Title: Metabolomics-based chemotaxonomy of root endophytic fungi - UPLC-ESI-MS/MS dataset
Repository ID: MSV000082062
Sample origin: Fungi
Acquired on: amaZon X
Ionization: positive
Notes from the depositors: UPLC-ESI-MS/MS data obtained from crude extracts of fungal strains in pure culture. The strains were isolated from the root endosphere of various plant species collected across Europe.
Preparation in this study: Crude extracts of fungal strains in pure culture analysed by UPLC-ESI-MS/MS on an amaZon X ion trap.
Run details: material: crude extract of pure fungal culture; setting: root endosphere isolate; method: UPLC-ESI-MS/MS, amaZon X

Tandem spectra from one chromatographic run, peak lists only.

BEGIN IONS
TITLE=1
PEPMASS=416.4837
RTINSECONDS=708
398.2474 100
399.2536 28
380.2759 10
354.2253 6
400.2312 5
381.2687 4
372.2316 3
344.2097 2
END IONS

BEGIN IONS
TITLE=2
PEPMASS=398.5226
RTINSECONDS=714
380.2166 100
214.0771 53
370.2805 30
200.1015 21
381.2405 11
342.2239 10
170.1067 10
203.1305 9
229.1373 6
182.0699 5
341.2400 4
147.1442 4
285.3029 4
300.1965 4
358.2843 4
340.1315 4
209.0338 4
217.1960 3
225.1096 3
325.1469 3
189.1468 3
230.1094 3
286.2734 3
199.1688 3
355.1965 3
156.0578 3
137.9283 3
244.1386 3
END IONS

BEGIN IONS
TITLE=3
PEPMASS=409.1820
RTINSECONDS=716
269.1209 100
211.1435 54
391.2701 17
270.1524 15
212.1739 10
251.1569 9
285.1627 8
392.2728 8
267.1483 7
199.1642 6
187.1662 5
245.1549 5
175.1454 5
265.1701 5
241.1407 5
225.1296 4
266.1866 4
213.1277 4
253.1490 4
171.1289 4
215.1686 3
321.2579 3
197.1796 2
209.1326 2
284.1433 2
173.2072 2
281.2127 2
195.1077 2
END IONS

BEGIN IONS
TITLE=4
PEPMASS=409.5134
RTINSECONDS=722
269.1690 100
211.1664 53
391.2911 23
270.1747 16
212.1586 11
251.1816 9
285.1513 8
321.1937 8
267.1530 8
392.2843 7
265.1718 6
199.1310 6
225.1641 6
187.1580 5
241.1262 5
175.0926 5
245.0984 4
195.1150 4
213.1129 4
171.1148 4
227.1637 4
253.1098 4
281.1832 4
268.2080 3
209.1728 3
307.1822 3
155.1539 3
266.1808 3
END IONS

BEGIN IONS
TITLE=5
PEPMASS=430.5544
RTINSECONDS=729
412.2659 100
413.2238 27
394.2634 12
414.2518 4
358.2117 4
214.0992 3
395.2149 3
384.3111 3
END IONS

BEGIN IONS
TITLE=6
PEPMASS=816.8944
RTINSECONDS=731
798.4159 100
799.4011 45
486.1860 38
800.3585 19
796.4230 14
412.1275 13
795.4752 13
468.2024 12
487.2151 11
415.2041 10
742.4169 8
488.1121 7
670.3138 7
414.1423 6
413.1533 6
724.3924 6
780.3286 6
797.5005 6
416.1234 5
578.2067 5
484.2304 5
744.4162 5
410.0545 5
275.1124 5
743.3018 4
506.1967 4
781.3803 4
505.5078 4
END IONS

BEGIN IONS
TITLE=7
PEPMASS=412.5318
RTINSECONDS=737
394.2632 100
214.1142 32
395.2633 23
384.2919 16
355.2012 9
182.1641 9
217.1655 7
170.0867 6
225.1655 5
324.1609 5
385.2640 5
371.2056 5
243.1677 4
215.1058 3
231.1879 3
213.2180 3
316.2422 3
396.3243 3
300.1970 2
356.1305 2
290.1874 2
END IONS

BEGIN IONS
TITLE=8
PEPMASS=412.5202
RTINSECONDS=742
394.2571 100
214.1111 32
395.2422 21
384.2773 16
182.1050 10
385.2973 7
217.1692 7
355.1866 6
170.0826 6
225.1953 5
213.1228 4
356.2376 4
231.1514 4
215.0777 4
371.2636 3
300.2238 3
196.1262 3
396.2338 3
370.2630 3
243.1584 2
324.2319 2
END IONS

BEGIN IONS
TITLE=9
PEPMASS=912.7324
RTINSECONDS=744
841.3893 100
842.3799 48
869.4204 38
894.3995 28
870.3728 21
895.3657 18
868.4216 10
501.1954 9
679.2015 8
483.2032 8
851.4447 7
485.2166 7
823.3273 6
697.1727 6
839.4150 6
840.4531 6
484.1997 6
824.3949 6
698.2963 5
609.2579 4
744.2490 4
680.2443 4
412.1598 3
596.1960 3
838.4109 3
745.3339 3
876.4911 3
694.2703 2
END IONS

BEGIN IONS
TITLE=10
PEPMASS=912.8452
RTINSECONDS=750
841.3977 100
842.3670 57
869.3980 42
894.4319 37
870.4183 24
895.4163 16
501.1773 13
483.1883 12
679.2633 11
868.4628 11
697.2403 9
839.4544 9
484.1978 9
706.3128 6
698.2222 6
851.4321 6
744.3724 6
823.4505 5
502.1466 5
840.5131 5
876.3822 5
412.2017 4
680.2288 4
485.2022 4
824.3632 4
596.1808 3
745.4080 3
609.2834 3
END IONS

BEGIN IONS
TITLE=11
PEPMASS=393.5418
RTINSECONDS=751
375.2860 100
267.1674 37
376.2627 27
305.1235 12
269.2132 10
268.1451 10
323.1576 9
227.1875 8
215.1662 8
291.2090 8
249.1100 7
241.2525 6
239.0845 5
319.2452 4
309.1219 4
251.0676 4
228.0985 4
377.3066 3
337.3412 3
293.1390 3
295.0335 3
321.1960 3
374.2036 3
306.1782 3
181.0844 3
250.1452 3
281.1107 3
276.9906 2
END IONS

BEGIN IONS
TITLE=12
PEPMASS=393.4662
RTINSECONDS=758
375.2882 100
267.1151 40
323.1315 29
268.2103 20
225.1569 18
182.0851 16
213.1145 13
277.1475 13
249.1803 12
293.2375 11
291.1422 10
227.1893 9
251.1986 9
344.3041 9
185.2264 9
376.1940 8
337.1850 8
285.2329 8
319.2431 8
168.1146 7
364.2095 7
237.1500 7
209.1625 7
292.1266 7
211.1915 7
389.3029 7
335.1363 6
336.1611 6
END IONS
